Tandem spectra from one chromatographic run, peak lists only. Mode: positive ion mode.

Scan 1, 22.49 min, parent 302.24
m/z 201.069 i 30
m/z 219.164 i 4
m/z 240.289 i 47
m/z 284.293 i 100
m/z 285.346 i 16

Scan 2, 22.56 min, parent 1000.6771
m/z 227.121 i 6
m/z 309.270 i 48
m/z 940.669 i 8
m/z 982.966 i 10
m/z 983.697 i 100

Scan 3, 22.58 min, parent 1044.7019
m/z 133.086 i 4
m/z 171.138 i 19
m/z 227.200 i 23
m/z 309.278 i 100

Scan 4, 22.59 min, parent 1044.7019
m/z 227.172 i 5
m/z 309.304 i 48
m/z 984.779 i 14
m/z 1027.752 i 100

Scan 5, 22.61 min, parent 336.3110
m/z 83.074 i 4
m/z 112.087 i 25
m/z 163.135 i 5
m/z 198.238 i 4
m/z 221.246 i 5
m/z 224.217 i 100
m/z 226.224 i 5
m/z 252.284 i 4
m/z 301.358 i 34
m/z 319.376 i 98

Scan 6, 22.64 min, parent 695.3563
m/z 308.312 i 5
m/z 311.358 i 11
m/z 329.065 i 7
m/z 411.410 i 5
m/z 532.356 i 6
m/z 635.452 i 26
m/z 639.354 i 13
m/z 677.427 i 26
m/z 678.534 i 100
m/z 686.955 i 52

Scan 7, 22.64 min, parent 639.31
m/z 369.182 i 9
m/z 393.086 i 5
m/z 394.089 i 7
m/z 395.091 i 7
m/z 526.183 i 14
m/z 527.186 i 31
m/z 582.245 i 21
m/z 583.248 i 100
m/z 611.325 i 6
m/z 639.312 i 19

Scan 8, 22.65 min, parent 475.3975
m/z 209.151 i 10
m/z 289.062 i 9
m/z 307.072 i 7
m/z 321.276 i 19
m/z 345.124 i 17
m/z 363.135 i 11
m/z 363.273 i 37
m/z 401.187 i 10
m/z 419.197 i 7
m/z 475.399 i 100

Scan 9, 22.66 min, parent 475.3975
m/z 321.318 i 11
m/z 363.326 i 34
m/z 364.329 i 5
m/z 419.263 i 100
m/z 457.402 i 6
m/z 460.439 i 8
m/z 466.345 i 7

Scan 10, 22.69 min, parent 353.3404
m/z 95.085 i 42
m/z 97.101 i 45
m/z 109.101 i 100
m/z 111.117 i 49
m/z 123.117 i 78
m/z 127.111 i 20
m/z 137.132 i 50
m/z 149.132 i 29
m/z 151.148 i 64
m/z 191.179 i 34

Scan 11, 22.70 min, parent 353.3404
m/z 95.086 i 30
m/z 109.102 i 65
m/z 111.142 i 29
m/z 123.114 i 65
m/z 151.183 i 79
m/z 165.205 i 43
m/z 191.204 i 46
m/z 193.217 i 60
m/z 317.333 i 68
m/z 335.343 i 100

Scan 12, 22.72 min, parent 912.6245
m/z 133.086 i 4
m/z 171.138 i 27
m/z 227.200 i 32
m/z 309.278 i 100

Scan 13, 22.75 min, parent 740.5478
m/z 309.260 i 49
m/z 722.895 i 10
m/z 723.539 i 100

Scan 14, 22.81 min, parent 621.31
m/z 353.207 i 9
m/z 565.324 i 100
m/z 566.306 i 18
m/z 603.608 i 5

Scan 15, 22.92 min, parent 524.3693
m/z 184.079 i 36
m/z 469.173 i 50
m/z 506.422 i 100

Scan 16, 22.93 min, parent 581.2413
m/z 147.117 i 8
m/z 239.047 i 9
m/z 295.109 i 4
m/z 337.024 i 47
m/z 393.086 i 61
m/z 394.090 i 7
m/z 469.118 i 28
m/z 525.180 i 100
m/z 526.184 i 18
m/z 581.243 i 96

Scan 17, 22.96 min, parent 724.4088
m/z 233.209 i 26
m/z 291.289 i 22
m/z 310.343 i 38
m/z 637.399 i 26
m/z 638.408 i 41
m/z 661.486 i 34
m/z 689.493 i 35
m/z 706.698 i 69
m/z 707.632 i 100
m/z 715.484 i 94

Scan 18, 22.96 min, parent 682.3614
m/z 295.263 i 12
m/z 337.023 i 10
m/z 393.086 i 18
m/z 469.117 i 6
m/z 525.179 i 42
m/z 581.241 i 100
m/z 637.304 i 13

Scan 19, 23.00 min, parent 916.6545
m/z 309.302 i 58
m/z 353.308 i 7
m/z 441.371 i 6
m/z 637.401 i 22
m/z 856.718 i 8
m/z 899.686 i 100

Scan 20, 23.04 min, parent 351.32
m/z 109.089 i 14
m/z 123.068 i 11
m/z 127.099 i 8
m/z 165.100 i 6
m/z 191.179 i 13
m/z 239.194 i 41
m/z 293.349 i 33
m/z 295.247 i 6
m/z 315.314 i 15
m/z 333.335 i 100

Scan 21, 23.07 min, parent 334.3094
m/z 95.085 i 19
m/z 109.101 i 18
m/z 123.117 i 14
m/z 127.111 i 18
m/z 141.127 i 22
m/z 180.174 i 69
m/z 208.169 i 23
m/z 236.200 i 15
m/z 316.299 i 21
m/z 334.309 i 100

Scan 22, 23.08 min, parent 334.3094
m/z 127.163 i 8
m/z 141.136 i 11
m/z 180.200 i 16
m/z 192.191 i 5
m/z 194.205 i 19
m/z 204.189 i 5
m/z 208.189 i 48
m/z 260.237 i 6
m/z 306.323 i 5
m/z 316.323 i 100

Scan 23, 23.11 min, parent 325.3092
m/z 95.085 i 65
m/z 97.101 i 50
m/z 109.101 i 96
m/z 111.116 i 48
m/z 123.117 i 96
m/z 137.132 i 49
m/z 151.148 i 51
m/z 165.164 i 37
m/z 307.299 i 36
m/z 325.305 i 100

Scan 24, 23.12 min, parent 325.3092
m/z 109.102 i 9
m/z 137.133 i 6
m/z 151.187 i 10
m/z 165.164 i 15
m/z 191.237 i 9
m/z 193.250 i 6
m/z 205.216 i 6
m/z 265.323 i 5
m/z 289.302 i 32
m/z 307.329 i 100

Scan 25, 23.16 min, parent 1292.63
m/z 660.425 i 41
m/z 681.532 i 51
m/z 962.102 i 40
m/z 974.492 i 100
m/z 975.266 i 52
m/z 1036.544 i 39
m/z 1094.130 i 54
m/z 1206.063 i 41
m/z 1234.930 i 38
m/z 1256.664 i 49

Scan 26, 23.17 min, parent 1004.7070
m/z 133.086 i 10
m/z 309.278 i 100

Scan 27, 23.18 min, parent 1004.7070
m/z 309.283 i 58
m/z 353.307 i 7
m/z 441.442 i 5
m/z 987.763 i 100

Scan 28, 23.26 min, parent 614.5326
m/z 140.095 i 4
m/z 460.387 i 11
m/z 475.377 i 27
m/z 501.448 i 10
m/z 502.441 i 100
m/z 503.419 i 10
m/z 558.305 i 4
m/z 596.505 i 23
m/z 597.423 i 8

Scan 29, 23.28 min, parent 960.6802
m/z 309.292 i 62
m/z 335.284 i 4
m/z 353.293 i 8
m/z 441.305 i 7
m/z 900.700 i 10
m/z 943.109 i 15
m/z 943.762 i 100

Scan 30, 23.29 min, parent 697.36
m/z 133.086 i 12
m/z 309.278 i 100
m/z 310.282 i 56

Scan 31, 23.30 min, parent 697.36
m/z 309.297 i 37
m/z 310.282 i 22
m/z 323.320 i 4
m/z 637.370 i 9
m/z 639.411 i 6
m/z 679.543 i 59
m/z 680.562 i 100

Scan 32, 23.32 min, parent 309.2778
m/z 109.121 i 8
m/z 123.106 i 10
m/z 151.161 i 9
m/z 183.164 i 12
m/z 193.202 i 8
m/z 207.241 i 9
m/z 253.174 i 9
m/z 263.302 i 12
m/z 273.314 i 19
m/z 291.290 i 100

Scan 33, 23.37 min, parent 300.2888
m/z 95.085 i 11
m/z 97.101 i 5
m/z 109.101 i 8
m/z 123.116 i 5
m/z 239.237 i 11
m/z 282.279 i 26
m/z 283.263 i 91
m/z 300.289 i 100

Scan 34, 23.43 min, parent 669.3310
m/z 181.026 i 18
m/z 245.094 i 5
m/z 301.156 i 10
m/z 313.119 i 15
m/z 369.182 i 97
m/z 501.143 i 6
m/z 557.206 i 45
m/z 583.258 i 6
m/z 613.268 i 100
m/z 669.330 i 35

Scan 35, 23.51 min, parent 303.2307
m/z 149.092 i 4
m/z 173.090 i 4
m/z 191.133 i 12
m/z 201.138 i 100
m/z 219.147 i 15
m/z 233.129 i 7
m/z 285.221 i 17

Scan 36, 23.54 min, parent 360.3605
m/z 91.054 i 15
m/z 268.300 i 28
m/z 342.279 i 1
m/z 360.362 i 100

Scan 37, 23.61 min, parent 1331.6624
m/z 309.373 i 64
m/z 577.116 i 42
m/z 695.320 i 62
m/z 978.895 i 37
m/z 1013.093 i 39
m/z 1013.860 i 48
m/z 1163.801 i 40
m/z 1285.957 i 35
m/z 1314.403 i 42
m/z 1315.105 i 100

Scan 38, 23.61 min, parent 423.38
m/z 95.085 i 11
m/z 97.101 i 10
m/z 109.101 i 32
m/z 111.116 i 11
m/z 123.117 i 22
m/z 137.132 i 13
m/z 151.148 i 26
m/z 191.179 i 10
m/z 387.361 i 21
m/z 405.371 i 100

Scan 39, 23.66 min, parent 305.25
m/z 135.052 i 32
m/z 139.107 i 8
m/z 149.095 i 21
m/z 151.069 i 26
m/z 163.199 i 8
m/z 165.188 i 26
m/z 175.103 i 100
m/z 177.205 i 19
m/z 203.178 i 15
m/z 287.292 i 79

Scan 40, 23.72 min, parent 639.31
m/z 337.023 i 4
m/z 338.026 i 4
m/z 393.085 i 5
m/z 394.089 i 10
m/z 395.091 i 8
m/z 526.183 i 15
m/z 527.185 i 36
m/z 582.244 i 22
m/z 583.247 i 100
m/z 639.310 i 12

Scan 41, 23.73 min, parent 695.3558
m/z 484.321 i 8
m/z 513.511 i 9
m/z 594.539 i 7
m/z 619.653 i 9
m/z 635.579 i 44
m/z 637.474 i 32
m/z 639.484 i 24
m/z 677.712 i 31
m/z 678.581 i 100
m/z 687.013 i 91

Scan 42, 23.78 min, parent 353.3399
m/z 95.085 i 48
m/z 97.101 i 40
m/z 109.101 i 100
m/z 111.116 i 35
m/z 123.117 i 73
m/z 135.117 i 16
m/z 137.132 i 34
m/z 149.132 i 23
m/z 151.148 i 42
m/z 191.179 i 15

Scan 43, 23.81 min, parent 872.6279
m/z 133.086 i 10
m/z 309.278 i 100

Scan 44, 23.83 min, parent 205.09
m/z 121.148 i 9
m/z 135.180 i 36
m/z 149.038 i 100
m/z 187.164 i 12

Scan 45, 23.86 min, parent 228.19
m/z 175.147 i 41
m/z 193.172 i 90
m/z 210.243 i 14
m/z 211.152 i 100

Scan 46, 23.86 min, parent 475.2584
m/z 289.062 i 55
m/z 307.073 i 41
m/z 345.124 i 100
m/z 363.135 i 68
m/z 401.187 i 59
m/z 419.197 i 37

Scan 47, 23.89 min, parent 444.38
m/z 318.309 i 30
m/z 363.369 i 12
m/z 381.372 i 11
m/z 388.277 i 31
m/z 398.376 i 9
m/z 399.485 i 19
m/z 409.423 i 22
m/z 426.437 i 100
m/z 427.397 i 76
m/z 435.506 i 32

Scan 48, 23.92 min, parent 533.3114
m/z 392.337 i 11
m/z 405.275 i 9
m/z 419.312 i 16
m/z 420.344 i 59
m/z 421.367 i 44
m/z 475.369 i 13
m/z 477.271 i 9
m/z 514.431 i 13
m/z 515.462 i 100
m/z 516.409 i 17

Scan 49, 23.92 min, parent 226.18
m/z 95.085 i 8
m/z 107.085 i 7
m/z 163.148 i 15
m/z 173.132 i 31
m/z 180.174 i 9
m/z 181.158 i 5
m/z 191.143 i 12
m/z 208.169 i 21
m/z 209.153 i 23
m/z 226.180 i 100

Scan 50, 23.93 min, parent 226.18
m/z 173.163 i 36
m/z 191.159 i 36
m/z 208.155 i 100
m/z 209.142 i 58

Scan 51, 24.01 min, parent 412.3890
m/z 282.296 i 7
m/z 339.315 i 7
m/z 354.408 i 10
m/z 356.294 i 33
m/z 367.335 i 17
m/z 376.327 i 25
m/z 377.425 i 14
m/z 393.458 i 14
m/z 394.442 i 100
m/z 395.329 i 70

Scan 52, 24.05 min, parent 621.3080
m/z 565.285 i 100
m/z 566.280 i 19
m/z 603.544 i 5
m/z 612.219 i 5

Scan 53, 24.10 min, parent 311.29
m/z 95.106 i 9
m/z 109.131 i 15
m/z 123.143 i 12
m/z 149.129 i 18
m/z 151.166 i 15
m/z 165.197 i 11
m/z 179.217 i 7
m/z 191.217 i 24
m/z 275.281 i 58
m/z 293.286 i 100

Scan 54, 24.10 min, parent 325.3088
m/z 95.085 i 21
m/z 97.101 i 16
m/z 109.101 i 29
m/z 111.116 i 14
m/z 121.101 i 11
m/z 123.116 i 29
m/z 137.132 i 18
m/z 151.148 i 13
m/z 307.298 i 12
m/z 325.308 i 100

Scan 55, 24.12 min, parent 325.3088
m/z 109.114 i 6
m/z 111.116 i 4
m/z 123.133 i 13
m/z 137.158 i 8
m/z 165.179 i 9
m/z 179.217 i 5
m/z 191.176 i 5
m/z 205.206 i 5
m/z 289.306 i 28
m/z 307.301 i 100

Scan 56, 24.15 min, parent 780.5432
m/z 133.086 i 4
m/z 171.138 i 17
m/z 227.200 i 20
m/z 309.278 i 100

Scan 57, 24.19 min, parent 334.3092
m/z 95.085 i 27
m/z 109.101 i 24
m/z 123.117 i 18
m/z 127.112 i 20
m/z 141.127 i 22
m/z 166.159 i 44
m/z 180.174 i 64
m/z 306.315 i 20
m/z 316.299 i 19
m/z 334.309 i 100

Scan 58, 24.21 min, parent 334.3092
m/z 127.054 i 7
m/z 141.043 i 14
m/z 166.182 i 6
m/z 168.150 i 5
m/z 180.132 i 11
m/z 194.173 i 23
m/z 208.123 i 30
m/z 218.269 i 6
m/z 246.232 i 5
m/z 316.285 i 100

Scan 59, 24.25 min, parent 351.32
m/z 109.084 i 16
m/z 123.116 i 12
m/z 151.133 i 13
m/z 165.170 i 7
m/z 191.194 i 10
m/z 293.255 i 59
m/z 295.204 i 7
m/z 309.385 i 9
m/z 315.330 i 16
m/z 333.326 i 100

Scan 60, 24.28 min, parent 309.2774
m/z 123.150 i 8
m/z 165.185 i 21
m/z 179.224 i 10
m/z 183.203 i 10
m/z 207.249 i 11
m/z 211.199 i 8
m/z 225.196 i 10
m/z 263.308 i 14
m/z 273.278 i 18
m/z 291.295 i 100

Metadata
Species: Homo sapiens
Instrument: LTQ Orbitrap Velos
Study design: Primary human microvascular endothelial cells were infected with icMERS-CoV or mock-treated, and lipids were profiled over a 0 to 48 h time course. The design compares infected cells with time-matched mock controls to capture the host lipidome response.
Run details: time: 36 h; extract: MPLEx chloroform phase (lipids); material: primary human microvascular endothelial cells; method: lipidomics, positive mode, HSS T3 column, LTQ Orbitrap Velos; treatment: icMERS-CoV infection
Project: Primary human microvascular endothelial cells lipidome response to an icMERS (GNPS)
